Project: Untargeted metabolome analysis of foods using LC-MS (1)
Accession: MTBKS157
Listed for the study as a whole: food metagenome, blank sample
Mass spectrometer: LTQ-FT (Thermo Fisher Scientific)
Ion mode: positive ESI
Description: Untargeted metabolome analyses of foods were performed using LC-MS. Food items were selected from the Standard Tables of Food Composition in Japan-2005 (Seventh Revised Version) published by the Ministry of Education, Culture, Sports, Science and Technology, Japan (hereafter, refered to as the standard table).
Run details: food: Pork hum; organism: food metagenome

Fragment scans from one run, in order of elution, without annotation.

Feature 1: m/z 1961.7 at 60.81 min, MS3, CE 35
strong (>30%): 1910.3
medium (5-30%): 1909.4 1917.9 1919.7 1927.7 1937.4 1953.2 1956.2 1958.4
weak (<5%): 1941.4

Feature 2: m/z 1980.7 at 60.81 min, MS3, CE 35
strong (>30%): 1909.7 1915.2 1916.7 1957.0 1959.2 1968.5 1974.9
medium (5-30%): 1896.8 1899.1 1978.4

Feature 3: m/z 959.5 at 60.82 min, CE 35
strong (>30%): 439.3 457.3 615.4 620.9 633.1 795.2 813.2 899.8
medium (5-30%): 409.6 900.6

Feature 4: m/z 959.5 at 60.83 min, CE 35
strong (>30%): 439.5 457.3 458.6 616.0 633.1 813.3 900.3 920.7
medium (5-30%): 604.1 795.1

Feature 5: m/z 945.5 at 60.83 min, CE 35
strong (>30%): 439.1 553.7 615.3 622.3 783.8 910.4
medium (5-30%): 571.6 870.2

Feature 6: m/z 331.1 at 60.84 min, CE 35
strong (>30%): 168.8 210.9
medium (5-30%): 109.0 270.7 313.4
weak (<5%): 126.9 253.1 299.2

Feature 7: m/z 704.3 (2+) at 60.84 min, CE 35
strong (>30%): 546.3 686.4 1091.0 1403.1
medium (5-30%): 373.1 1119.3 1201.9

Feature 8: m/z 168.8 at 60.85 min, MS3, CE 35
strong (>30%): 127.0

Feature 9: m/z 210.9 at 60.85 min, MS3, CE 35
strong (>30%): 169.0 194.5

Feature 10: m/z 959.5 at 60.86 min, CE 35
strong (>30%): 457.4 615.1 632.3 813.3 899.7 900.7
medium (5-30%): 439.3 797.6 798.9 877.4

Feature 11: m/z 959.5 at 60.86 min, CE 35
strong (>30%): 900.5
medium (5-30%): 311.4 439.1 738.8 799.1 814.6 847.2 901.6 916.7
weak (<5%): 337.2

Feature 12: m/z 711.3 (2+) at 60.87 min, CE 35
strong (>30%): 625.0 644.4 646.8 655.2 693.1 782.3 825.9 993.7
medium (5-30%): 667.4 815.3

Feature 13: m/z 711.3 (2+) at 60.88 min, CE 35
strong (>30%): 426.3 523.8 634.6 653.4 693.4 711.7 1230.9
medium (5-30%): 526.5 1015.3

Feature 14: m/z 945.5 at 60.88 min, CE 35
strong (>30%): 439.5 597.6 633.4 693.3 813.8 925.0
medium (5-30%): 475.7 509.4

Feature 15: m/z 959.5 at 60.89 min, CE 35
strong (>30%): 457.3 615.4 813.2 899.5
medium (5-30%): 365.3 439.3 485.3 621.4 632.1 892.6

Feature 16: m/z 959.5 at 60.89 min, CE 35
strong (>30%): 899.8 900.6 908.9
medium (5-30%): 503.3 597.7 615.4 814.0 858.4 923.3 939.7

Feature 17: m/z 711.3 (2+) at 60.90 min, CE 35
strong (>30%): 224.7 515.3 579.6 601.4 677.8 693.4 786.2 788.1 816.2 828.5

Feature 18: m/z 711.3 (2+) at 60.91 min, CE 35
strong (>30%): 367.4 501.5 520.3 611.7 636.3 693.3 974.4 995.4 1113.6 1246.0

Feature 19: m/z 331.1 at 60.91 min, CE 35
strong (>30%): 168.9 210.8
medium (5-30%): 109.0 126.9 270.9 313.2
weak (<5%): 225.0 239.0 253.2 285.1

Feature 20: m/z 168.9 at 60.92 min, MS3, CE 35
strong (>30%): 127.1
medium (5-30%): 109.1

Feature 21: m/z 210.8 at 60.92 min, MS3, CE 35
strong (>30%): 169.0

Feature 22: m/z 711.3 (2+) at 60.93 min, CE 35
strong (>30%): 379.3 656.5 657.8 660.1 663.8 692.9 694.9 776.1 1088.9 1187.3

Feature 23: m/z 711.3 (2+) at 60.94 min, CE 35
strong (>30%): 286.6 437.2 521.0 621.3 647.5 681.4 901.2 901.8
medium (5-30%): 244.0 465.2

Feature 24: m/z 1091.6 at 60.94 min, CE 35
strong (>30%): 354.1 830.9

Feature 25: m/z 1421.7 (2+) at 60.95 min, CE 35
strong (>30%): 1993.9 1996.8
medium (5-30%): 1891.6 1902.9 1913.0 1952.2 1967.0 1973.5 1986.5 1993.0

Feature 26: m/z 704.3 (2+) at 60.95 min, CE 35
strong (>30%): 824.3 934.5
medium (5-30%): 566.8 573.5 635.1 649.1 855.1 858.1 937.3 948.5

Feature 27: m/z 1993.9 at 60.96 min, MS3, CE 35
strong (>30%): 1934.7 1975.8 1989.2
medium (5-30%): 1901.9 1932.5 1956.5 1965.6 1970.9 1979.2 1984.3

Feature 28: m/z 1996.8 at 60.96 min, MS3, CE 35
strong (>30%): 1979.7 1982.5
medium (5-30%): 1818.7 1928.2 1939.3 1952.5 1970.3 1978.9 1983.5 1990.5

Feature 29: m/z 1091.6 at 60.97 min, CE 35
strong (>30%): 477.3 608.4 833.4 919.8 931.1

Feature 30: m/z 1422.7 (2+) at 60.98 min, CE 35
strong (>30%): 1911.0 1911.9 1914.1 1986.5 1993.9 1997.4 1998.3
medium (5-30%): 1935.9 1948.4 1996.1

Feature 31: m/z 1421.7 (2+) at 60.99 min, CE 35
strong (>30%): 1811.2 1869.2 1957.9 1959.9 1975.0 1975.9 1980.7 1987.3 1988.6 1989.8

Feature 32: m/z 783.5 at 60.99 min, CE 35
strong (>30%): 403.5 514.6 615.3 747.0 765.6
medium (5-30%): 457.3

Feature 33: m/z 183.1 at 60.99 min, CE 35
strong (>30%): 146.9 164.9
medium (5-30%): 128.9

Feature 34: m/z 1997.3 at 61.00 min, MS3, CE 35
strong (>30%): 1938.6 1947.2 1950.6 1951.6 1952.8 1963.2 1971.2 1973.6 1981.0
medium (5-30%): 1975.0

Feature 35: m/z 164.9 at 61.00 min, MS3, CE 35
strong (>30%): 129.0 146.9
weak (<5%): 142.1

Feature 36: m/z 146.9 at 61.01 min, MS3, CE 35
strong (>30%): 69.0 128.9
weak (<5%): 60.8 110.7 127.0

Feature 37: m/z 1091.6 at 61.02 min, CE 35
strong (>30%): 862.3
medium (5-30%): 687.9

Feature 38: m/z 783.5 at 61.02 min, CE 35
strong (>30%): 421.9 457.1 605.2 734.2 753.7
medium (5-30%): 598.8 663.8 683.3 730.0
weak (<5%): 783.8

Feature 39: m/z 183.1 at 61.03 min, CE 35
strong (>30%): 146.9 164.9
medium (5-30%): 129.0

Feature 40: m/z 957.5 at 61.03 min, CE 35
strong (>30%): 568.7 888.3
medium (5-30%): 405.5 476.9 485.2 940.3

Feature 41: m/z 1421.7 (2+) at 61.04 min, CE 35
strong (>30%): 1821.5 1839.7 1888.4 1916.9 1955.2 1963.6 1971.8 1982.5 1983.4 1984.3

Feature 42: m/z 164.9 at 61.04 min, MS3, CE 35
strong (>30%): 128.9 146.8
weak (<5%): 86.9 90.9

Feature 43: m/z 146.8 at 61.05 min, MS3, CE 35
strong (>30%): 68.9 129.0
medium (5-30%): 111.0 119.0

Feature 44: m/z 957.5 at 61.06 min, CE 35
strong (>30%): 395.5 421.8 541.3 641.8
medium (5-30%): 517.5 777.4 841.6 920.9

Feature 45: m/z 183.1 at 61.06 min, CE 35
strong (>30%): 146.9 165.0
medium (5-30%): 129.0

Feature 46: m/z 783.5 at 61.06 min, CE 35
strong (>30%): 479.2 619.2 764.4 774.2
medium (5-30%): 457.4 471.2 523.7 608.8 711.6 752.9

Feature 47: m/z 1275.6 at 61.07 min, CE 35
strong (>30%): 490.6 1112.4

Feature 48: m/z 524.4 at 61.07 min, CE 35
strong (>30%): 506.4
medium (5-30%): 184.0
weak (<5%): 447.4 483.7

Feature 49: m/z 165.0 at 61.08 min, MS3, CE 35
strong (>30%): 147.0
medium (5-30%): 128.9
weak (<5%): 68.9 86.9 145.7

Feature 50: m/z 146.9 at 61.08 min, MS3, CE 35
strong (>30%): 69.0
medium (5-30%): 129.1
weak (<5%): 70.9

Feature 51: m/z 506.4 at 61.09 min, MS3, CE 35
strong (>30%): 447.3
medium (5-30%): 311.3 482.7
weak (<5%): 267.0

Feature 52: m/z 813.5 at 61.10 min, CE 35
strong (>30%): 439.5 457.3 615.3
medium (5-30%): 399.5 421.4 438.9 579.5 597.3 632.5 633.4

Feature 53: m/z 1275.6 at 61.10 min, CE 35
strong (>30%): 698.7 742.5 825.3 898.5 1256.8

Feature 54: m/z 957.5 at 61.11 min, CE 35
strong (>30%): 811.0 919.0
medium (5-30%): 455.7 619.4 631.1 882.7 890.8

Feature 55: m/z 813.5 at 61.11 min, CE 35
strong (>30%): 421.4 439.4 440.2 457.3 615.3 616.3
medium (5-30%): 458.4 598.6 633.7 634.3

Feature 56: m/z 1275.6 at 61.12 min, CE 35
strong (>30%): 1206.3

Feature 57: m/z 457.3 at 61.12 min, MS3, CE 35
strong (>30%): 421.4 439.4
medium (5-30%): 263.1 317.3 362.9
weak (<5%): 369.6

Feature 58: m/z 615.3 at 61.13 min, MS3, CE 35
strong (>30%): 254.3 365.4 439.6 597.4
medium (5-30%): 379.0 403.5 454.3 579.6

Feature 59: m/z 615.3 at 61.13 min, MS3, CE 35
strong (>30%): 243.3 365.3 579.3 597.4
medium (5-30%): 289.4 351.1 379.3 381.1 421.6 559.7

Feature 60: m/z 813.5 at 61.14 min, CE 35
strong (>30%): 421.3 439.3 457.3 597.2 615.4
medium (5-30%): 351.1 579.4 614.7 632.9 651.3

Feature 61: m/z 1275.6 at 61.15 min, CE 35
strong (>30%): 431.5

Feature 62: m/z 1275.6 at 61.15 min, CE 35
strong (>30%): 941.3 1238.1
medium (5-30%): 449.9 463.1 525.2 707.2 915.3 980.7 1031.1 1152.7

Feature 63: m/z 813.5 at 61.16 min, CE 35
strong (>30%): 439.3 440.3 457.4 458.3 597.3 615.2 616.3
medium (5-30%): 421.3 579.5 634.2

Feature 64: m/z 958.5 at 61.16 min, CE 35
strong (>30%): 365.1 793.3 797.3 858.2 899.5
medium (5-30%): 419.7 467.1 914.5 940.0 940.7

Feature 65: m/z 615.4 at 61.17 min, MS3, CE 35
strong (>30%): 421.4 579.5 597.4
medium (5-30%): 247.5 309.5 351.4 433.4 439.4 541.5 569.4

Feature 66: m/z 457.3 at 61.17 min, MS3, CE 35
strong (>30%): 421.5 439.5
medium (5-30%): 231.3 253.4 259.3 281.3 397.4 399.2 427.5
weak (<5%): 255.3

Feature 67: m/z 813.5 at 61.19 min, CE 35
strong (>30%): 439.4 457.3 615.4
medium (5-30%): 421.3 579.4 597.5 633.2
weak (<5%): 345.2 409.4 654.6

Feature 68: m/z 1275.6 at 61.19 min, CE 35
strong (>30%): 1165.8 1245.7
medium (5-30%): 647.0 733.4 1152.1
weak (<5%): 1003.6

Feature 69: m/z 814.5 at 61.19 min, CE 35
strong (>30%): 439.4 457.3 597.5 615.3 616.3
medium (5-30%): 421.2 422.4 440.3 458.3 598.4

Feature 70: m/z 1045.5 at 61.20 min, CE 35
strong (>30%): 768.9

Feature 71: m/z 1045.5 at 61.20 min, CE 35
strong (>30%): 604.5 720.4 875.1 910.6 1010.0
medium (5-30%): 626.5 841.5 842.2 933.4 1028.9

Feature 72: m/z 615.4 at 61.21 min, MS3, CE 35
strong (>30%): 439.4 511.7 597.4
medium (5-30%): 191.3 225.2 323.5 351.4 419.4 493.4 579.6

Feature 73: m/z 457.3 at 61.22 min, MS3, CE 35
strong (>30%): 439.4
medium (5-30%): 187.2 231.1 283.1 285.2 327.3 347.2 403.3 411.4 421.4

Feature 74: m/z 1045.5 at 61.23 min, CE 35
strong (>30%): 822.5 878.9 891.6 1022.3
medium (5-30%): 530.5 719.6

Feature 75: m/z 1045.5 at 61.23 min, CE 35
strong (>30%): 356.2 528.2 662.1 730.3 977.9
medium (5-30%): 581.3

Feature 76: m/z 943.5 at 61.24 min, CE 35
strong (>30%): 823.6 882.3 883.5 888.9 914.4
medium (5-30%): 485.4 591.4 830.3 893.1 928.5

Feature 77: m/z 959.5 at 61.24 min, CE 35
strong (>30%): 485.3 503.3 562.6 713.3 797.7 839.9 899.5 905.5 941.0 941.9

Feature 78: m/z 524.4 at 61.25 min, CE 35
strong (>30%): 506.5
medium (5-30%): 184.1

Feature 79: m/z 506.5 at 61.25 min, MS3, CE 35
strong (>30%): 447.4
weak (<5%): 267.5 311.4 470.3

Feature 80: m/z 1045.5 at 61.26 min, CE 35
strong (>30%): 325.2 581.4 1017.1
medium (5-30%): 688.4

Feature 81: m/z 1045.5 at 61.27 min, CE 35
strong (>30%): 720.9
medium (5-30%): 911.6

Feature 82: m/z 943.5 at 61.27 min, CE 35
strong (>30%): 343.5 407.3 740.4 883.7 907.2
medium (5-30%): 364.6 498.6 613.0

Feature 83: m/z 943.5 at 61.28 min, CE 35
strong (>30%): 826.5 895.9
medium (5-30%): 277.8 864.3

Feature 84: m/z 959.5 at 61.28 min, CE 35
strong (>30%): 425.0 485.2 839.4 867.7 899.7 900.7
medium (5-30%): 503.3 617.1 643.3 870.8

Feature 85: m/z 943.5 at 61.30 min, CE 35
strong (>30%): 485.4 844.4 847.5 872.5 883.8 885.0 890.0 925.3 931.4
medium (5-30%): 881.3

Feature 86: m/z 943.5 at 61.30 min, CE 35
strong (>30%): 381.5 885.5 900.6
medium (5-30%): 908.6

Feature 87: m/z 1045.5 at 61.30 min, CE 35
strong (>30%): 511.3 802.6 849.4
medium (5-30%): 872.5 947.5

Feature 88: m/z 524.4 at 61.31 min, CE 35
strong (>30%): 506.5
medium (5-30%): 184.1
weak (<5%): 494.3

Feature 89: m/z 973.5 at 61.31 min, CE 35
strong (>30%): 455.4 613.5 649.4 827.7 955.4
medium (5-30%): 737.7

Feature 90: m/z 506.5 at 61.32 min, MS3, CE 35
strong (>30%): 447.2
weak (<5%): 129.0 330.4 447.9

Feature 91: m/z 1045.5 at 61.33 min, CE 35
strong (>30%): 955.4
medium (5-30%): 654.3

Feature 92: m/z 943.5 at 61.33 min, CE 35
strong (>30%): 597.4 674.5 781.4 815.6 824.6 883.1 884.7 925.9
medium (5-30%): 627.5 782.8

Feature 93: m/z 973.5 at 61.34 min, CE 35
strong (>30%): 483.4 613.5 801.1
medium (5-30%): 455.6 488.5 594.6 595.4 797.5 811.2 928.0

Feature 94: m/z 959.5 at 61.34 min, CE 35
strong (>30%): 485.4 725.2 899.8 900.8
medium (5-30%): 671.6 708.8 768.0 921.2 927.5

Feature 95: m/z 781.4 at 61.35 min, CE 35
strong (>30%): 467.1 583.6 611.3 674.1 681.6 694.3 745.6
medium (5-30%): 607.5 684.5 688.5

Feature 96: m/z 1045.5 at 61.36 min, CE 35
strong (>30%): 879.6
medium (5-30%): 814.8 822.2

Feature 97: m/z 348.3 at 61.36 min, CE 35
strong (>30%): 172.9 212.9 295.2 313.0
medium (5-30%): 155.0 195.0 294.3 312.0 329.9 331.0

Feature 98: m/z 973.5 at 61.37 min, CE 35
strong (>30%): 351.2 437.7 589.7 595.6 613.3 665.5 707.5 914.4 928.0 955.2

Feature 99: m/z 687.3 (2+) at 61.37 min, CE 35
strong (>30%): 550.3 613.3 669.3 872.2 937.5
medium (5-30%): 289.2 531.4 541.2 633.5 760.9

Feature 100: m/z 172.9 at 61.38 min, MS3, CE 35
strong (>30%): 109.3 155.2

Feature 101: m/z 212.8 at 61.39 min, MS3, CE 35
strong (>30%): 195.2

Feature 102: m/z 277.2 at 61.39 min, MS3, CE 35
strong (>30%): 149.1 163.1 221.2 241.2 259.2
medium (5-30%): 135.1 165.2 207.1 217.2 231.1

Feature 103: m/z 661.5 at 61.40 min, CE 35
strong (>30%): 383.3 475.2 604.3 615.5
medium (5-30%): 425.9 461.4

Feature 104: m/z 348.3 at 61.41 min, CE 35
strong (>30%): 173.0 212.9 295.2 313.1
medium (5-30%): 155.0 172.3 195.1 312.3 329.9 331.2

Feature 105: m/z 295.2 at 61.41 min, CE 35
strong (>30%): 277.3
weak (<5%): 171.1 259.1

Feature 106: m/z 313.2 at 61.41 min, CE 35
strong (>30%): 295.1
medium (5-30%): 277.2

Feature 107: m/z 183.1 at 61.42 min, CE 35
strong (>30%): 146.9 165.0
medium (5-30%): 128.9

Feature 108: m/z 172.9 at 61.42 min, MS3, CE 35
strong (>30%): 155.0

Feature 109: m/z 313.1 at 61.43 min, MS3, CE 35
strong (>30%): 169.0 218.7 295.1

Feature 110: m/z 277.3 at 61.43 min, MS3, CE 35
strong (>30%): 149.0 241.3 259.3
medium (5-30%): 135.2 163.1 164.9 207.2 221.2 231.3 235.2

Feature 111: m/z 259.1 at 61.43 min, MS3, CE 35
strong (>30%): 175.2 241.0
medium (5-30%): 117.0 145.1 161.2 173.4 177.0 189.0 199.1 215.2

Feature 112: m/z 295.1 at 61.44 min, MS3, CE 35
strong (>30%): 277.3
medium (5-30%): 259.2
weak (<5%): 135.3 139.1 231.1 235.3 241.4

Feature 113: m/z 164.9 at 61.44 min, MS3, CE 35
strong (>30%): 146.9
medium (5-30%): 128.9
weak (<5%): 86.9

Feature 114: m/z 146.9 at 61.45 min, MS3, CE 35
strong (>30%): 68.9 128.9
medium (5-30%): 83.1 86.9 91.0
weak (<5%): 111.1 116.8

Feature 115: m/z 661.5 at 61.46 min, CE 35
strong (>30%): 253.5 380.8 386.5 504.5 514.4 620.2 625.8
medium (5-30%): 185.2 353.0 554.2

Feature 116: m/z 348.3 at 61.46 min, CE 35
strong (>30%): 172.9 213.0 295.1 313.1
medium (5-30%): 155.0 195.2 312.4 330.1
weak (<5%): 190.2 277.3

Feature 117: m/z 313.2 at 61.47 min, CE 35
strong (>30%): 295.2
medium (5-30%): 277.3

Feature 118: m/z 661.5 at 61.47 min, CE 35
strong (>30%): 390.4 487.5 504.6 515.4 626.4 644.5
medium (5-30%): 370.3 423.3 544.4 616.1
